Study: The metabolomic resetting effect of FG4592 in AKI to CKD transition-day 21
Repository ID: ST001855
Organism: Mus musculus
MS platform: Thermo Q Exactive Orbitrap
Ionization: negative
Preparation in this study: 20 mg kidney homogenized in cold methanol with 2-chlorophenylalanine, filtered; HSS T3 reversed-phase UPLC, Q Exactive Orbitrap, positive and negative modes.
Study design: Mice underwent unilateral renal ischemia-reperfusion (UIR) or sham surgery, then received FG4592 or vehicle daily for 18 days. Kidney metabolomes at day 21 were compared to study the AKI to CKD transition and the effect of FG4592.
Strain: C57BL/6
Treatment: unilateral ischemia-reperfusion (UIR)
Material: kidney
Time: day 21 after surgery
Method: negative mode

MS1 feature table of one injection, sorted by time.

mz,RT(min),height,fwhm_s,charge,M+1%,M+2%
145.061,11.13,3.6e4,11,-,-,-
130.050,11.14,3.1e5,27,-,-,-
386.230,11.14,3.9e4,3,-,-,-
369.240,11.15,4.1e4,3,-,-,-
593.131,11.15,3.6e4,2,-,-,-
88.039,11.15,3.1e5,9,-,-,-
150.888,11.16,2.1e5,58,-,-,-
150.049,11.16,3.6e4,33,-,-,-
112.984,11.17,8.4e5,18,-,-,-
87.007,11.17,4.2e5,4,-,-,-
146.965,11.17,4.0e5,45,-,-,-
88.002,11.17,5.7e4,90,-,-,-
135.970,11.18,4.5e5,18,-,-,-
137.023,11.18,3.2e5,11,-,-,-
271.062,11.18,3.0e5,3,1,15,-
196.902,11.18,9.7e4,58,-,-,-
221.154,11.18,5.7e4,9,-,-,-
296.187,11.20,5.3e4,4,-,-,-
152.885,11.21,7.7e4,58,-,-,-
125.899,11.21,5.5e4,7,-,-,-
393.102,11.21,4.4e4,7,-,-,-
498.290,11.22,6.6e5,4,1,32,-
351.218,11.22,1.2e5,9,1,23,-
278.140,11.22,1.0e5,5,-,-,-
265.145,11.22,4.6e4,8,-,-,-
134.888,11.22,3.8e4,54,-,-,-
334.996,11.22,3.5e4,16,-,-,-
236.105,11.23,9.8e4,10,-,-,-
329.153,11.23,4.9e4,8,-,-,-
299.105,11.23,3.9e4,9,-,-,-
134.046,11.24,6.9e5,20,-,-,-
135.893,11.24,6.1e5,10,1,7,-
162.055,11.24,5.0e5,4,-,-,-
308.993,11.24,5.0e5,35,-,-,-
136.998,11.24,4.5e5,11,-,-,-
325.018,11.24,7.8e4,46,-,-,-
244.044,11.24,7.5e4,3,-,-,-
134.864,11.24,7.3e4,21,-,-,-
356.172,11.24,6.8e4,9,-,-,-
94.979,11.24,6.5e4,15,-,-,-
87.007,11.25,3.8e5,3,-,-,-
346.170,11.25,3.1e5,4,1,18,-
161.912,11.25,7.5e4,49,-,-,-
310.990,11.25,4.1e4,19,-,-,-
309.992,11.26,1.0e5,28,-,-,-
114.055,11.27,4.7e5,17,-,-,-
256.072,11.27,4.0e5,25,-,-,-
381.265,11.27,5.8e4,7,-,-,-
209.066,11.28,6.0e5,28,1,7,-
132.899,11.28,2.9e5,64,-,-,-
430.977,11.28,4.2e4,12,-,-,-
210.066,11.28,4.2e4,10,-,-,-
269.132,11.28,4.0e4,4,-,-,-
545.064,11.28,3.8e4,12,-,-,-
451.271,11.28,3.6e4,9,-,-,-
253.074,11.28,3.5e4,4,-,-,-
118.898,11.29,1.3e5,60,-,-,-
257.070,11.30,3.9e5,28,-,-,-
599.256,11.30,2.8e5,4,2,70,-
129.054,11.30,2.3e5,157,-,-,-
257.077,11.30,1.0e5,26,-,-,-
237.061,11.30,5.4e4,40,-,-,-
120.895,11.30,5.2e4,38,-,-,-
248.960,11.30,3.7e4,15,-,-,-
135.893,11.31,5.3e5,9,-,-,-
256.077,11.31,2.6e5,12,-,-,-
349.198,11.31,1.2e5,3,-,-,-
148.006,11.31,8.3e4,4,-,-,-
350.111,11.31,6.7e4,3,-,-,-
324.176,11.31,6.1e4,2,-,-,-
245.044,11.31,4.5e4,7,-,-,-
322.179,11.32,1.4e5,3,-,-,-
332.208,11.32,8.0e4,3,-,-,-
256.192,11.32,7.4e4,3,-,-,-
168.066,11.32,3.8e4,41,-,-,-
290.140,11.34,5.7e4,4,-,-,-
274.047,11.34,4.8e4,4,-,-,-
351.099,11.35,2.7e5,4,1,19,-
342.175,11.35,6.0e4,3,-,-,-
151.025,11.35,3.5e5,10,1,8,-
125.899,11.35,6.4e4,11,-,-,-
453.285,11.35,3.7e4,10,-,-,-
275.097,11.35,3.5e4,18,-,-,-
311.223,11.37,3.8e4,12,-,-,-
309.171,11.38,1.0e5,9,-,-,-
308.079,11.38,7.0e4,4,-,-,-
333.023,11.39,1.2e5,5,-,-,-
496.275,11.39,7.5e4,3,-,-,-
202.050,11.39,6.3e4,4,-,-,-
407.281,11.39,5.7e4,8,-,-,-
305.097,11.39,4.8e4,10,-,-,-
291.089,11.39,3.7e4,2,-,-,-
122.023,11.40,4.8e5,19,-,-,-
248.080,11.40,7.4e4,19,-,-,-
244.138,11.43,2.9e5,6,1,14,-
215.165,11.43,1.2e5,16,-,-,-
271.062,11.43,6.9e4,3,-,-,-
449.151,11.44,8.7e4,4,-,-,-
581.242,11.45,1.9e5,9,1,34,-
147.065,11.45,1.0e5,316,-,-,-
320.079,11.45,6.2e4,5,-,-,-
189.076,11.45,4.0e4,12,-,-,-
192.038,11.45,3.6e4,8,-,-,-
134.046,11.46,7.4e5,13,-,-,-
87.007,11.46,3.9e5,16,-,-,-
121.028,11.46,3.5e5,71,-,-,-
323.223,11.46,2.0e5,9,1,22,-
447.136,11.46,1.4e5,6,1,19,-
163.050,11.46,3.8e4,39,-,-,-
199.035,11.46,3.5e4,23,-,-,-
311.187,11.47,8.4e4,8,-,-,-
475.036,11.47,4.8e4,14,-,-,-
198.113,11.47,4.3e4,6,-,-,-
150.000,11.47,4.1e4,8,-,-,-
176.034,11.47,3.9e4,28,-,-,-
124.998,11.47,3.8e4,20,-,-,-
152.045,11.47,3.6e4,16,-,-,-
436.201,11.47,3.5e4,18,-,-,-
251.165,11.48,4.9e4,16,-,-,-
438.217,11.48,4.6e4,12,-,-,-
454.212,11.48,3.5e4,9,-,-,-
377.234,11.48,3.5e4,10,-,-,-
598.248,11.49,5.5e5,4,2,66,-
397.227,11.49,3.4e4,9,-,-,-
353.234,11.50,1.3e5,9,-,-,-
424.238,11.50,4.2e4,15,-,-,-
171.065,11.51,5.4e4,119,-,-,-
282.099,11.51,3.5e4,5,-,-,-
114.055,11.52,4.8e5,6,-,-,-
125.899,11.52,5.6e4,11,-,-,-
416.230,11.52,5.1e4,4,-,-,-
135.970,11.53,4.2e5,12,-,-,-
352.979,11.53,8.3e4,5,-,-,-
254.176,11.53,5.2e4,4,-,-,-
531.301,11.53,4.9e4,8,-,-,-
198.077,11.53,3.8e4,6,-,-,-
185.117,11.53,3.5e4,11,-,-,-
118.050,11.54,4.4e5,51,-,-,-
581.326,11.54,4.9e4,5,-,-,-
597.239,11.54,4.5e4,6,2,61,-
239.067,11.54,3.9e4,9,-,-,-
116.034,11.55,2.6e5,34,-,-,-
165.055,11.55,1.7e5,5,-,-,-
185.010,11.55,5.0e4,8,-,-,-
385.224,11.55,8.3e5,3,1,20,-
448.219,11.55,1.0e5,4,-,-,-
705.299,11.55,5.0e4,6,-,-,-
344.154,11.56,1.8e5,4,1,19,-
442.245,11.56,3.5e4,7,-,-,-
485.149,11.56,3.5e4,3,-,-,-
333.208,11.57,2.7e5,14,-,-,-
379.250,11.57,6.1e4,15,-,-,-
125.899,11.57,4.5e4,5,-,-,-
396.203,11.57,4.2e4,10,-,-,-
136.998,11.59,4.2e5,15,-,-,-
171.019,11.59,7.0e4,155,-,-,-
320.079,11.60,9.7e4,4,-,-,-
114.055,11.60,5.0e5,4,-,-,-
353.161,11.60,6.9e4,3,-,-,-
122.023,11.62,4.3e5,7,-,-,-
334.211,11.62,6.7e4,9,-,-,-
315.197,11.63,6.3e4,9,-,-,-
556.311,11.64,5.7e4,2,-,-,-
135.970,11.65,4.4e5,3,-,-,-
137.023,11.65,3.3e5,12,-,-,-
329.234,11.65,1.0e5,16,-,-,-
129.974,11.65,6.1e4,42,-,-,-
125.899,11.65,5.2e4,5,-,-,-
330.175,11.65,4.5e4,3,-,-,-
283.111,11.65,4.4e4,3,-,-,-
433.133,11.65,3.5e4,5,-,-,-
135.893,11.65,6.5e5,6,-,-,-
87.007,11.65,4.1e5,16,-,-,-
142.923,11.65,2.2e5,7,-,-,-
247.101,11.65,1.0e5,4,-,-,-
203.111,11.66,6.0e4,4,-,-,-
254.176,11.66,4.8e4,3,-,-,-
111.007,11.67,5.3e4,91,-,-,-
109.028,11.67,3.8e4,5,-,-,-
362.815,11.68,8.6e4,5,-,-,-
360.817,11.68,4.6e4,4,-,-,-
344.079,11.68,3.5e4,3,-,-,-
277.145,11.69,1.2e5,7,-,-,-
364.811,11.69,7.4e4,3,-,-,-
275.151,11.70,9.2e4,5,-,-,-
643.264,11.70,8.5e4,3,2,79,-
149.987,11.70,4.5e4,16,-,-,-
413.840,11.72,8.1e5,5,-,-,-
419.831,11.72,5.6e5,5,-,-,-
470.777,11.72,4.2e5,5,-,-,-
388.818,11.72,4.2e5,4,-,-,-
390.815,11.72,4.1e5,5,-,-,-
472.774,11.72,3.4e5,4,-,-,-
115.013,11.72,3.0e5,5,-,-,-
392.812,11.72,2.1e5,3,-,-,-
386.821,11.72,2.0e5,3,-,-,-
474.771,11.72,1.2e5,4,-,-,-
134.046,11.75,7.1e5,17,-,-,-
490.741,11.75,2.0e5,4,-,-,-
488.744,11.75,1.9e5,4,-,-,-
